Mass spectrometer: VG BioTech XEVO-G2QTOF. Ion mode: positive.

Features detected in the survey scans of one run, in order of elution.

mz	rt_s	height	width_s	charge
179.032	186	2.9e2	8	-
270.007	186	2.9e2	6	-
1118.224	186	2.7e2	6	-
914.202	186	2.6e2	5	-
139.039	186	1.6e2	10	-
761.100	186	1.5e2	5	-
762.085	186	1.4e2	7	-
157.048	186	1.3e2	9	-
129.053	186	1.2e2	13	-
270.010	187	3.0e2	8	-
377.090	187	2.2e2	10	-
762.132	187	1.8e2	5	-
515.107	187	1.6e2	2	-
562.107	187	1.5e2	7	-
517.126	187	1.2e2	5	-
288.022	188	2.6e2	7	-
374.077	188	2.0e2	6	-
561.614	188	1.9e2	5	-
454.019	188	3.9e2	8	-
558.596	188	1.9e2	3	-
202.122	188	1.6e2	4	-
535.136	188	1.4e2	10	-
354.097	189	3.9e2	11	-
474.239	189	2.6e2	4	-
605.230	189	1.1e2	5	-
238.057	190	2.5e2	6	-
498.004	190	1.3e2	5	-
167.107	191	1.4e2	4	-
182.986	191	2.5e2	16	-
594.245	193	3.5e2	8	-
595.267	193	1.5e2	4	-
219.094	193	1.1e2	4	-
641.163	193	2.8e2	5	-
158.002	193	1.8e2	4	-
127.076	193	1.4e2	8	-
113.965	193	2.0e2	8	-
147.932	193	1.7e2	1	-
251.136	193	1.5e2	5	-
413.173	193	1.4e2	3	-
181.052	194	1.2e2	3	-
169.085	195	1.3e2	10	-
200.128	195	3.6e2	3	-
171.151	195	2.1e2	2	-
710.197	196	1.6e2	8	-
89.504	196	1.8e2	4	-
470.217	196	1.3e2	8	-
186.951	197	2.0e2	3	-
171.098	197	1.4e2	3	-
424.182	197	2.0e2	3	-
371.234	197	1.9e2	3	-
199.987	197	1.8e2	4	-
423.171	198	3.3e2	2	-
473.242	198	3.3e2	5	-
111.020	198	2.9e2	6	-
409.189	198	2.4e2	2	-
356.098	198	1.9e2	6	-
171.989	198	1.4e2	5	-
154.990	198	3.2e2	10	-
289.070	198	2.0e2	2	-
165.092	199	1.4e2	5	-
470.231	199	4.1e2	4	1
405.169	199	1.1e2	3	-
147.043	199	3.5e2	4	-
171.993	200	2.9e2	8	-
169.977	200	2.3e2	7	-
399.635	200	2.2e2	3	-
595.166	200	1.4e2	4	-
113.962	200	1.1e2	5	-
159.961	200	1.1e2	5	-
408.639	201	3.0e2	3	-
399.627	201	2.0e2	3	-
308.091	201	1.8e2	6	-
251.134	201	1.5e2	4	-
709.194	201	4.0e2	6	-
186.956	201	3.6e2	12	-
128.950	201	2.8e2	12	-
517.133	202	3.1e2	1	-
469.652	202	2.5e2	6	-
425.074	202	1.7e2	6	-
202.949	202	1.4e2	5	-
156.963	202	1.2e2	4	-
470.656	202	2.3e2	3	-
450.043	203	3.4e2	8	-
188.956	203	1.2e2	5	-
145.027	203	3.4e2	5	-
372.125	203	3.3e2	4	-
709.183	203	2.7e2	5	-
707.179	203	2.6e2	10	-
129.052	203	2.4e2	4	-
375.069	203	2.2e2	5	-
238.053	203	1.6e2	5	-
217.542	203	1.6e2	5	-
191.142	203	1.3e2	4	-
175.060	204	3.9e2	4	-
760.115	204	3.9e2	4	-
157.048	204	3.7e2	2	-
763.099	204	3.4e2	4	-
139.039	204	3.1e2	4	-
1116.196	204	3.1e2	4	-
394.056	204	2.9e2	4	-
200.127	204	2.6e2	5	-
394.067	204	2.5e2	5	-
707.167	204	1.8e2	10	-
515.119	204	1.7e2	5	-
470.150	205	3.1e2	5	1
270.005	205	2.8e2	5	-
395.055	205	2.6e2	5	-
377.086	205	2.5e2	3	-
369.078	205	2.5e2	3	-
551.625	205	1.6e2	4	-
337.091	205	1.4e2	5	-
147.063	205	1.2e2	8	-
113.965	206	1.3e2	9	-
207.066	206	2.8e2	5	-
177.054	207	3.2e2	4	-
167.106	207	1.3e2	10	-
161.132	207	2.3e2	3	-
195.064	207	1.8e2	4	-
141.957	207	1.7e2	15	-
158.002	207	1.6e2	11	-
147.116	207	1.2e2	7	-
130.048	207	1.2e2	6	-
149.023	207	1.1e2	8	-
387.201	209	3.4e2	4	-
163.112	209	2.4e2	3	-
611.163	209	2.1e2	5	-
535.147	209	1.4e2	3	-
135.115	209	1.2e2	4	-
400.215	210	4.0e2	3	-
459.705	210	1.4e2	3	-
190.957	210	1.1e2	7	-
112.017	211	1.3e2	5	-
340.106	211	3.7e2	3	-
215.075	211	1.6e2	3	-
98.985	211	1.1e2	7	-
251.131	211	1.1e2	4	-
188.959	212	1.3e2	2	-
154.992	213	2.2e2	3	-
181.045	213	1.3e2	6	-
242.983	213	1.1e2	6	-
197.117	214	3.2e2	5	-
235.147	214	1.2e2	4	-
345.136	214	2.1e2	2	-
156.964	214	1.3e2	3	-
113.963	214	1.3e2	6	-
216.123	215	3.6e2	3	-
421.149	215	2.0e2	3	-
202.953	215	1.5e2	10	-
871.217	215	1.1e2	3	-
181.124	215	1.4e2	5	-
355.113	215	2.1e2	5	-
432.138	215	1.1e2	2	-
169.976	216	2.8e2	11	-
89.506	216	1.4e2	7	-
563.181	216	1.4e2	4	1
627.142	216	1.1e2	2	-
128.949	216	2.5e2	7	-
141.960	216	2.4e2	3	-
571.178	216	2.2e2	4	-
182.983	216	2.7e2	3	-
199.985	216	1.4e2	8	-
225.150	216	1.4e2	3	-
141.091	216	1.2e2	4	-
463.160	216	1.1e2	2	-
627.170	216	1.0e2	4	-
195.103	218	2.5e2	5	-
527.199	218	1.9e2	2	-
112.019	218	1.4e2	5	-
148.062	218	1.3e2	5	-
494.581	218	1.1e2	1	-
443.291	218	1.4e2	3	-
167.108	218	1.3e2	6	-
251.139	219	1.2e2	4	-
485.594	219	1.1e2	1	-
627.157	219	1.8e2	4	-
571.192	219	1.8e2	4	-
493.595	219	1.7e2	1	-
110.519	219	1.3e2	2	-
195.099	219	2.4e2	2	-
233.087	219	1.3e2	3	-
169.971	219	1.1e2	2	-
391.080	219	3.4e2	2	-
636.254	219	2.4e2	3	-
355.094	219	1.1e2	4	-
443.300	219	1.1e2	2	-
158.005	220	1.4e2	3	-
155.106	220	1.5e2	3	-
293.104	220	1.1e2	7	-
110.096	221	1.2e2	3	-
465.105	221	1.9e2	4	-
102.033	221	1.1e2	4	-
407.076	222	1.4e2	3	-
353.092	222	1.1e2	3	-
534.613	222	3.4e2	6	-
816.246	222	2.3e2	2	1
536.613	222	1.7e2	1	-
465.116	222	1.3e2	2	-
444.598	222	1.2e2	4	-
526.622	222	1.7e2	7	-
369.122	222	1.2e2	3	-
141.953	222	1.1e2	2	-
914.233	223	1.9e2	5	1
522.606	223	1.4e2	3	-
519.195	223	1.2e2	3	-
914.201	223	1.1e2	3	-
506.101	224	1.7e2	5	-
422.100	224	1.5e2	5	-
355.103	224	2.6e2	4	-
935.298	224	1.3e2	7	-
486.102	224	1.3e2	2	-
920.259	224	1.3e2	3	-
251.134	225	1.2e2	7	-
611.159	225	2.6e2	4	-
641.166	225	1.5e2	6	1
527.118	225	1.2e2	5	-
167.108	227	1.2e2	5	-
917.270	228	2.8e2	2	-
182.986	229	1.8e2	11	-
281.123	229	1.6e2	3	-
197.117	230	3.0e2	6	-
935.267	230	2.7e2	2	-
209.151	230	2.0e2	3	-
355.098	230	1.3e2	4	-
932.223	231	2.5e2	2	-
235.180	231	1.4e2	8	-
186.956	231	3.9e2	11	-
325.069	231	2.4e2	1	-
112.021	231	1.4e2	2	-
181.121	231	1.4e2	2	-
517.122	231	1.2e2	3	-
283.059	231	1.6e2	2	-
129.091	231	1.2e2	3	-
651.236	231	2.4e2	1	-
171.992	231	2.2e2	7	-
158.002	231	2.1e2	2	-
371.208	231	2.0e2	1	-
387.203	231	1.7e2	1	-
517.134	231	4.0e2	3	-
169.978	231	2.0e2	3	-
284.129	232	4.0e2	3	-
182.982	232	2.3e2	1	-
113.962	232	1.9e2	5	-
325.075	232	1.8e2	1	-
533.253	232	1.5e2	2	-
365.129	232	1.8e2	2	-
164.043	232	1.2e2	4	-
128.951	232	3.0e2	10	-
917.256	232	1.9e2	2	1
155.108	232	1.2e2	3	-
197.117	232	2.0e2	2	-
202.955	232	1.4e2	2	-
159.964	232	1.4e2	1	-
111.080	232	1.3e2	1	-
123.078	232	1.3e2	5	-
235.180	232	1.8e2	1	-
211.132	232	1.4e2	1	-
572.269	233	2.8e2	1	-
154.989	233	2.7e2	1	-
141.089	233	1.2e2	4	-
916.229	233	2.4e2	3	-
189.128	233	2.2e2	1	-
632.218	233	1.6e2	4	-
181.124	233	1.4e2	3	-
197.123	233	1.1e2	4	-
649.220	233	3.2e2	2	-
199.985	233	1.4e2	11	-
283.060	233	1.3e2	1	-
183.104	233	1.3e2	2	-
184.985	234	2.4e2	4	-
460.180	234	2.5e2	3	-
304.062	234	1.9e2	4	-
325.059	234	1.4e2	4	-
689.324	234	1.2e2	2	-
449.109	234	2.3e2	4	-
456.189	234	2.2e2	3	-
199.988	234	1.6e2	5	-
563.162	234	1.5e2	4	-
504.174	234	1.4e2	4	-
182.986	236	2.7e2	12	-
609.163	236	2.2e2	4	-
483.194	236	1.9e2	4	-
171.989	236	1.6e2	4	-
564.155	236	1.1e2	4	-
483.207	237	2.5e2	4	-
163.131	237	2.4e2	4	-
147.046	237	1.8e2	5	-
932.266	237	1.7e2	7	-
183.101	237	1.6e2	5	-
223.135	237	1.4e2	2	-
974.227	237	1.1e2	1	-
191.142	238	3.3e2	5	-
949.315	238	1.2e2	4	-
129.092	238	1.1e2	5	-
314.146	238	1.5e2	2	-
949.293	238	1.5e2	3	-
133.103	238	1.9e2	3	-
112.017	239	2.0e2	6	-
167.106	239	1.5e2	2	-
449.119	239	1.2e2	1	-
974.255	239	2.3e2	2	-
89.507	239	2.1e2	4	-
949.276	239	1.5e2	4	-
182.961	239	1.4e2	1	-
154.990	239	2.4e2	14	-
253.143	239	1.6e2	1	-
133.100	239	1.4e2	2	-
98.984	239	1.0e2	1	-
163.041	239	3.5e2	1	-
169.977	239	3.3e2	5	-
343.078	239	2.3e2	1	-
344.154	239	1.6e2	2	-
155.108	239	1.1e2	6	-
934.269	239	1.4e2	2	-
251.136	240	1.4e2	3	-
111.983	240	1.2e2	2	-
837.294	240	3.2e2	1	-
933.262	240	2.1e2	1	-
128.946	240	1.8e2	2	-
343.092	240	1.8e2	1	-
355.097	240	1.6e2	3	-
599.192	240	1.1e2	1	-
186.955	240	3.2e2	11	-
188.956	240	1.7e2	3	-
533.266	240	1.5e2	2	-
838.311	240	1.2e2	2	-
599.211	241	1.6e2	2	-
933.251	241	1.1e2	3	-
582.155	241	2.6e2	3	-
343.083	241	2.4e2	2	-
733.936	241	2.3e2	1	-
948.301	241	1.8e2	2	-
102.033	241	1.5e2	1	-
186.989	241	1.2e2	2	-
219.102	241	3.4e2	3	-
837.280	241	1.9e2	2	-
147.934	241	1.6e2	2	-
344.088	241	1.3e2	1	-
652.243	242	1.4e2	3	-
226.180	242	1.3e2	4	-
163.039	242	3.8e2	2	-
734.330	242	1.5e2	1	-
182.964	242	1.4e2	1	-
130.048	242	1.4e2	2	-
733.924	242	3.0e2	2	-
207.139	242	1.6e2	2	-
293.105	242	1.6e2	1	-
977.285	242	1.4e2	1	1
141.959	242	1.4e2	3	-
130.008	242	1.3e2	1	-
128.951	242	2.8e2	4	-
148.060	242	1.4e2	3	-
147.043	242	1.2e2	2	-
112.018	243	2.3e2	2	-
171.994	243	1.8e2	7	-
199.990	243	1.6e2	10	-
227.166	243	1.4e2	5	-
113.965	243	1.1e2	3	-
111.021	243	4.0e2	2	-
155.106	243	1.6e2	3	-
284.131	243	1.4e2	3	-
947.301	243	2.1e2	2	-
779.266	244	1.1e2	4	-
780.280	244	1.2e2	5	-
658.011	244	2.4e2	3	-
607.149	244	1.1e2	5	-
302.040	245	3.7e2	5	-
518.017	245	3.7e2	3	-
452.118	248	3.8e2	5	-
209.152	248	1.7e2	2	-
191.142	248	1.6e2	6	-
274.146	249	2.6e2	3	-
182.986	249	2.5e2	8	-
128.950	249	2.2e2	6	-
141.959	249	1.6e2	4	-
643.172	250	2.0e2	2	-
839.294	250	1.6e2	4	-
822.298	250	1.3e2	3	-
154.995	250	1.1e2	4	-
821.285	251	2.8e2	1	-
158.000	251	1.5e2	3	-
130.964	251	3.3e2	6	-
643.164	251	1.9e2	2	-
822.274	251	1.6e2	2	-
671.172	251	1.4e2	3	-
169.975	251	2.5e2	2	-
757.447	251	2.4e2	3	-
315.132	251	2.4e2	3	-
549.173	251	1.4e2	2	-
181.124	251	1.3e2	4	-
821.296	252	2.2e2	1	-
195.098	252	1.2e2	4	-
169.979	252	2.9e2	9	-
1081.541	252	2.2e2	4	-
251.186	252	1.8e2	5	-
448.091	252	1.2e2	5	-
835.268	252	2.7e2	4	-
758.439	252	1.5e2	3	1
921.532	253	1.8e2	4	-
581.211	253	3.1e2	4	-
199.987	253	1.4e2	2	-
